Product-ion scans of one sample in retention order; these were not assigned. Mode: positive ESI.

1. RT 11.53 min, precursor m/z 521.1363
# mass;height
505.1723;100.00
453.3035;43.38
283.0234;29.39
503.4617;28.42
281.0400;16.19
504.4623;11.49
282.1077;8.22
502.5273;6.65
299.0723;5.11
385.3206;4.17

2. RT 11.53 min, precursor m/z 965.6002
# mass;height
894.6795;100.00
514.3889;92.14
513.3724;69.68
947.7119;55.47
893.7424;55.37
937.7369;48.58
946.7339;33.98
515.3935;30.59
762.6346;29.39
876.6757;26.27
763.6055;25.20
615.4995;23.68
875.7108;22.19
936.7548;20.54

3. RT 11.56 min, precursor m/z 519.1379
# mass;height
281.0504;100.00
299.0611;36.28
149.0447;35.77
419.2343;32.08
415.0358;29.44
326.9652;26.93
463.2605;25.73
147.0653;25.37
344.9756;16.87
221.0841;13.82
341.0171;12.36
163.0604;9.64
475.2944;5.65
223.0633;5.40

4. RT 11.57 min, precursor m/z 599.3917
# mass;height
531.3463;100.00
581.4700;98.44
387.2053;88.96
315.1285;82.13
455.2604;63.62
275.1104;57.62
331.1241;49.90
391.2149;42.31
399.2082;38.72
475.2228;35.23
371.1962;33.42
463.2314;32.45
580.5573;30.83
359.2030;23.52

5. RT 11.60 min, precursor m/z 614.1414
# mass;height
579.1338;100.00
596.5345;49.27
597.1785;48.97
595.5699;29.05
505.1022;6.91
451.3699;6.50

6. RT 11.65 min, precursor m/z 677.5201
# mass;height
564.5254;100.00
578.4410;59.28
231.1171;16.94
546.4241;15.19
447.3760;13.24
344.2654;12.55
560.4644;9.27
563.8881;8.52
659.5843;6.77
649.5703;6.26

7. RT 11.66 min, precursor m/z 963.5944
# mass;height
892.5732;100.00
513.2860;93.26
935.6598;48.10
945.6449;38.28
761.4683;31.79
614.4657;27.91
874.5657;26.86
779.4728;25.42
424.2016;18.70
632.4445;16.78
311.1058;13.83
451.3551;9.35
283.0873;8.85
469.3708;7.52

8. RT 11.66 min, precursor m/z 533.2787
# mass;height
465.3200;100.00
515.4487;36.40
409.2439;10.58
514.5992;10.25
397.2490;9.45
463.3369;6.84
177.0842;5.89
477.2947;5.69
399.3678;5.43
275.1730;5.15
497.4460;4.31

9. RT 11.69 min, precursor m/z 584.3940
# mass;height
567.4150;100.00
499.2533;96.63
566.5579;87.60
565.5657;44.70
411.3176;41.14
461.3735;29.22
479.3574;24.01
393.3264;21.78
516.4133;17.76
549.4556;17.59
417.4668;9.91
481.3599;8.61
435.3628;8.52
379.2865;8.01

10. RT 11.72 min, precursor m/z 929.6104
# mass;height
858.6227;100.00
479.3452;67.04
901.6946;39.11
911.6431;31.79
727.5435;29.00
745.4952;26.54
840.6017;22.96
614.4416;19.32
632.4187;13.81
390.2670;10.35
277.1095;8.81
451.3751;7.92
816.5942;6.25
469.3542;4.48

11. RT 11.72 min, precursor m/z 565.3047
# mass;height
533.3411;100.00
497.3633;23.06
547.4718;10.96
441.3021;4.33

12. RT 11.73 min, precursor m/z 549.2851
# mass;height
481.3328;100.00
480.3154;29.17
531.3974;24.85
479.3787;9.77
425.2693;9.03
530.3954;6.20

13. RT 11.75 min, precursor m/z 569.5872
# mass;height
431.2186;100.00
432.2263;35.99
285.2978;25.71
551.3475;17.87
293.1363;16.39
501.2941;15.56
359.1848;13.89
286.3007;12.93
284.2954;11.63
363.1920;11.45
500.2890;11.41
277.1411;10.57
389.1731;9.97
357.2035;9.08

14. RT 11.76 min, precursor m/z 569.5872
# mass;height
285.2910;100.00
551.4623;83.40
501.3436;61.47
284.2732;55.13
286.2672;51.42
483.3566;16.36
533.4258;12.26
552.4636;11.89
365.1924;10.84
513.1525;10.56
445.3204;7.79
550.7952;6.79
433.2978;6.40
500.4156;6.19

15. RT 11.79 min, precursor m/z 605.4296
# mass;height
587.5170;100.00
547.3766;94.14
588.4204;23.93
586.5649;21.46
569.4808;14.06
537.3769;8.48
549.2498;7.59
401.3283;4.89
410.4592;4.72
559.4790;4.62
411.4493;4.54
177.0917;4.28

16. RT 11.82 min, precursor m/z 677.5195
# mass;height
564.4636;100.00
578.4657;36.18
546.4306;16.38
659.5750;15.65
231.1314;15.45
447.3721;13.26
344.2451;11.32
560.5164;5.11
649.5051;4.76
658.7991;4.58

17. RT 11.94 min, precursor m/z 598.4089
# mass;height
513.3259;100.00
581.4248;60.06
580.5999;32.96
411.2550;29.79
461.2931;18.19
393.2845;18.10
479.3100;12.14
579.8407;10.88
435.3132;5.94
563.4321;5.29
443.4327;4.84
447.2394;4.28

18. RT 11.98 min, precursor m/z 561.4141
# mass;height
176.9929;100.00
543.4996;21.09
144.9879;12.02
493.3787;6.18
542.7265;5.77

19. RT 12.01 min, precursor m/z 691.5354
# mass;height
578.5066;100.00
560.5389;13.64
245.1841;12.87
447.4181;8.35
673.6326;7.87
358.3226;7.56
663.5974;4.03

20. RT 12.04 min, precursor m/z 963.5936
# mass;height
513.3391;100.00
892.6230;87.84
935.7088;61.23
779.5350;30.79
945.6889;30.32
614.4878;28.83
761.5971;28.30
874.6378;28.10
632.4683;22.79
311.1342;18.58
424.3041;18.51
451.4007;11.52
469.4421;9.24
283.1382;8.53

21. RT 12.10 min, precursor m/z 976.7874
# mass;height
314.2866;100.00
958.7461;10.68
561.6165;4.33
941.7713;4.06

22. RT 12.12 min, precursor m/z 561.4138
# mass;height
177.0169;100.00
543.4659;28.47
145.0066;12.67
493.4738;5.03

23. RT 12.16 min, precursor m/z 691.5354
# mass;height
578.5297;100.00
560.5011;14.92
245.1706;14.58
447.3643;9.48
358.3019;8.69
577.9036;8.61
673.6193;4.51

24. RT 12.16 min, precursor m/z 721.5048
# mass;height
703.5758;100.00
653.4136;32.08
619.4249;17.87
702.6053;17.08
685.5961;12.03
581.3223;10.11
637.3784;9.61
665.4209;8.01
704.5940;7.85
652.7044;4.75
663.4970;4.68
427.2982;4.26

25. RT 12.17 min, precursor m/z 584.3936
# mass;height
567.3704;100.00
499.3182;75.83
566.4953;43.07
411.2628;42.21
461.2648;37.89
393.2217;33.20
479.3228;25.98
565.4756;16.42
549.4148;15.34
443.3167;13.81
343.1678;11.87
481.3192;11.74
417.3552;10.84
498.5140;10.78

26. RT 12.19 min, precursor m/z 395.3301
# mass;height
395.3327;100.00
377.3196;17.55
311.2365;10.29
159.1165;4.97
293.2256;4.84
145.1010;3.98
269.2257;3.81
147.1167;3.61
269.1894;3.34
325.2521;2.95
307.2412;2.86
251.1789;2.82
213.1634;2.78
133.1010;2.51

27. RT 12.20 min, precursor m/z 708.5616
# mass;height
690.5778;100.00
663.5032;53.86
691.5277;22.84
640.4396;10.80
672.6669;9.55
689.5911;9.17
607.4703;8.72
673.5930;8.22
662.8821;7.71
652.5135;5.40
650.4892;5.35
606.5175;4.03

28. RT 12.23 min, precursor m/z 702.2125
# mass;height
384.3253;100.00
401.3517;35.35
355.0696;25.85
164.0929;19.64
385.3294;13.16
341.0175;11.49
355.2991;8.29
281.0496;7.27
166.0709;5.88
223.0640;5.65
109.1009;4.95
285.0070;4.05
105.0694;4.02

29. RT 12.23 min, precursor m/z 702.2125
# mass;height
683.6770;100.00
684.6685;56.10
666.9415;53.32
665.7077;49.44
445.1619;46.78
429.2231;42.94
371.0783;27.69
355.1254;14.16
223.0583;10.64
297.1173;7.56
281.1055;5.48
519.2453;5.40
651.0141;5.19
207.0608;4.38

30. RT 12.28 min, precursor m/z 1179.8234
# mass;height
1161.9386;100.00
1143.9968;21.25
1147.8247;10.43
1104.1434;10.41
1135.9866;9.70
1171.0956;8.86
817.6199;7.27
678.8038;7.02
1091.7804;6.87
1120.1504;6.63
1125.9026;6.50
1149.0457;6.17
975.7684;5.72
1162.8992;5.24

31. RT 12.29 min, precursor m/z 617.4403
# mass;height
177.0070;100.00
599.5233;16.54
144.9962;13.24
251.0618;4.80
543.4853;4.64

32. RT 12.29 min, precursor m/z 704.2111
# mass;height
685.7180;100.00
686.6188;91.11
669.3023;33.98
590.6042;25.20
667.5950;21.00
563.6314;15.88
591.5047;15.33
447.2574;15.26
635.4414;13.90
636.4733;12.43
445.2626;12.19
668.5690;11.82
431.1457;10.76
634.4966;8.89

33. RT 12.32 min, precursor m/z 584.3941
# mass;height
566.5053;100.00
567.3769;79.35
499.3361;52.25
565.5100;38.79
516.4311;32.67
461.3814;26.95
411.2511;26.20
393.2537;21.73
332.2368;21.62
479.3288;21.03
498.4556;17.25
549.4141;12.20
502.5766;9.14
515.3925;8.48

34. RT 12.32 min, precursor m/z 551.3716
# mass;height
483.3606;100.00
533.4058;59.28
482.4308;21.25
465.3239;13.51
427.3690;10.60
495.3304;9.98
415.2990;8.45
425.2854;7.32
532.5469;6.99
481.4893;6.20
347.2526;4.79
521.4300;4.73
515.4195;4.33
359.2578;4.22

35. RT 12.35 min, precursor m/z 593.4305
# mass;height
535.3222;100.00
575.4790;45.17
574.5285;8.06
525.2682;6.00
557.4796;5.92

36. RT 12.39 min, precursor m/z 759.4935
# mass;height
485.2927;100.00
257.1923;29.20
741.6359;24.40
553.3389;21.75
349.2836;14.69
701.6678;11.43
740.7155;9.02
567.4195;6.79
275.2042;6.17
623.5773;5.07
210.9544;4.68
723.6418;4.61
683.7021;4.58
665.5945;4.47

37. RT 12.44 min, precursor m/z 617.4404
# mass;height
176.9982;100.00
599.5340;38.53
144.9762;13.04
549.4102;9.66
251.0240;5.26
581.4213;5.17

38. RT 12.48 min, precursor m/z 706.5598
# mass;height
688.6926;100.00
687.7192;36.78
427.5262;28.60
689.7483;15.15
670.6946;12.96
671.6937;9.70
638.5305;6.84

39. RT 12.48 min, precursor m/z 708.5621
# mass;height
690.6432;100.00
689.7723;15.50
672.6229;14.54
691.5596;11.32
640.5485;8.77
650.5299;7.27
663.6362;6.10
673.6417;4.82
548.5063;4.78
649.6580;4.31
652.3963;4.14

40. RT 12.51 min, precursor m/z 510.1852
# mass;height
461.1516;100.00
239.0143;11.66
237.0053;11.19
460.3187;5.49
238.0040;4.13

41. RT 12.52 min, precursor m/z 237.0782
# mass;height
219.2014;100.00
195.1334;16.35
163.1498;8.22
121.0959;8.14
201.1821;8.14
137.1667;7.26
209.1741;7.22
179.2258;6.75
135.0471;5.67
109.0759;5.51
220.2599;4.00

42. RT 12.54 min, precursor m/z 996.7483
# mass;height
978.8256;100.00
979.7907;25.63
977.8856;25.15
960.8340;23.54
964.8660;14.28
961.9844;12.88
928.6946;7.61
920.8105;7.14
938.8462;6.35
943.9800;5.83

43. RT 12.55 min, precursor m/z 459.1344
# mass;height
237.0789;100.00
163.0604;19.35
221.0843;11.48
355.0697;9.73
281.0508;6.27

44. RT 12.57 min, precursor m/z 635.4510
# mass;height
617.4635;100.00
567.4249;27.39
618.5561;13.02
599.5182;12.87
511.4600;8.95
547.4592;5.03
499.2986;4.68
308.3255;4.56
579.3895;4.47
533.4257;4.27

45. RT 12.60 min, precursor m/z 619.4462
# mass;height
177.0544;100.00
178.0577;65.23
619.4465;56.64
179.0597;18.31
145.0283;6.43

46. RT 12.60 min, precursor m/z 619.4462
# mass;height
177.0067;100.00
178.0122;60.50
601.5583;28.81
251.0789;19.80
179.0066;18.73
252.0656;15.12
144.9756;13.85
146.0254;7.08
253.0682;4.83
551.4461;4.43
545.5366;4.40
424.4128;4.06

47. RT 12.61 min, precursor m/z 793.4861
# mass;height
617.4982;100.00
176.9891;87.88
775.5732;78.57
311.0867;29.46
353.0835;12.41
669.4653;11.55
757.5854;9.86
719.5611;9.54
659.5585;9.31
599.5703;7.60
733.5778;6.42
701.5347;5.15
677.5658;4.86
427.0490;4.80

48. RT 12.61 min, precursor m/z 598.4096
# mass;height
580.5402;100.00
581.4359;56.88
513.2891;52.44
411.2336;24.39
579.5895;23.54
479.4307;13.64
461.3365;12.89
393.2331;10.77
562.5143;10.71
563.6128;6.74
530.4542;5.52
350.2607;5.23

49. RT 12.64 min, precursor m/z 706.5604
# mass;height
688.6492;100.00
687.7047;41.42
689.5215;12.64
670.6318;11.49
671.6813;8.30
638.4168;5.59
660.6569;5.28
648.5136;4.19
565.5270;4.10
593.5849;4.07

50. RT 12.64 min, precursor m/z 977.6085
# mass;height
906.6382;100.00
513.2927;89.60
949.7087;49.32
959.7321;48.75
775.4908;32.13
582.3621;28.05
793.4809;26.59
628.4673;26.25
888.6180;24.88
646.4416;16.30
311.0904;15.14
424.3559;14.61
892.5869;13.29
465.3973;11.42

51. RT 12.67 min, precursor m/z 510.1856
# mass;height
461.2006;100.00
237.0226;14.12
239.0371;13.57
492.5153;6.34
460.3605;5.46
238.0330;4.10

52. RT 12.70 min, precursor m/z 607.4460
# mass;height
336.2364;100.00
335.2437;84.91
354.2483;78.37
353.2540;60.40
334.2403;52.20
572.4551;41.72
590.4671;32.47
352.2523;27.20
124.0058;21.81
126.0016;16.65
95.0845;6.77
111.1165;5.40
109.1005;4.91
97.1001;4.66

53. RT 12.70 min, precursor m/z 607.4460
# mass;height
550.3679;100.00
590.5438;88.28
589.5939;22.47
354.2321;11.08
353.2661;6.50
572.5660;4.65
352.2627;4.01

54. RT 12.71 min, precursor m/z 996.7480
# mass;height
978.7859;100.00
977.9078;26.05
979.8450;21.18
960.8216;15.39
961.7610;13.89
928.6113;12.77
938.7310;8.95
964.8235;7.23
952.7696;6.37
718.2796;5.63
927.6019;5.33
953.7079;4.49
963.9423;4.24

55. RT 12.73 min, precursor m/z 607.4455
# mass;height
549.3937;100.00
589.4859;46.22
548.7817;14.50
588.5034;13.33
352.2644;6.34
353.2176;4.43

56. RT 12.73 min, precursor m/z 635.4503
# mass;height
617.4739;100.00
567.3387;27.03
618.4599;10.82
511.4608;9.17
599.5479;7.48
499.4132;6.59
549.3073;6.31
589.5306;4.23

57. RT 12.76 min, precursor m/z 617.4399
# mass;height
176.9765;100.00
144.9331;12.65
251.0394;10.14
599.4466;7.97

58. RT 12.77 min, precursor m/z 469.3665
# mass;height
437.3846;100.00
343.2123;98.93
451.4270;97.31
401.2345;72.66
345.1721;57.47
413.2601;48.63
377.3741;15.08
399.3111;8.51
450.7819;7.98
409.4489;7.58
433.5091;6.90
341.2793;6.41
349.3509;5.73
427.4899;5.02

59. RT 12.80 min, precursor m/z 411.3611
# mass;height
393.3404;100.00
289.1071;38.33
355.2896;19.97
392.3628;9.30
341.2035;7.54
327.1990;6.93
271.0881;6.36
394.3689;6.06
375.4198;5.83
383.3920;5.76
275.3081;4.46
309.1740;4.01

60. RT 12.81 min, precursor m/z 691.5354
# mass;height
578.5177;100.00
673.5925;38.50
592.5085;34.79
560.4631;18.20
672.7631;16.48
231.1293;11.24
461.4234;10.99
577.8867;10.30
344.2560;8.42
245.2090;4.73
663.5926;4.54
655.6289;4.51
574.5445;4.20

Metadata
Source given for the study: soil microbial community
Acquired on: LTQ Orbitrap Velos Pro
Preparation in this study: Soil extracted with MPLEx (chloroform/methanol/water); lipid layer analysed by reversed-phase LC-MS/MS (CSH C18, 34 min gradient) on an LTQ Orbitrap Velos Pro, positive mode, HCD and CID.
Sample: method: LC-MS/MS positive mode, reversed-phase lipidomics; treatment: rewetting with water to 19% gravimetric water; time: 10 min after wet-up; material: arid grassland soil
Study: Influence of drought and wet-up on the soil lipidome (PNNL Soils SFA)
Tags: soil lipidomics, drought, wet-up
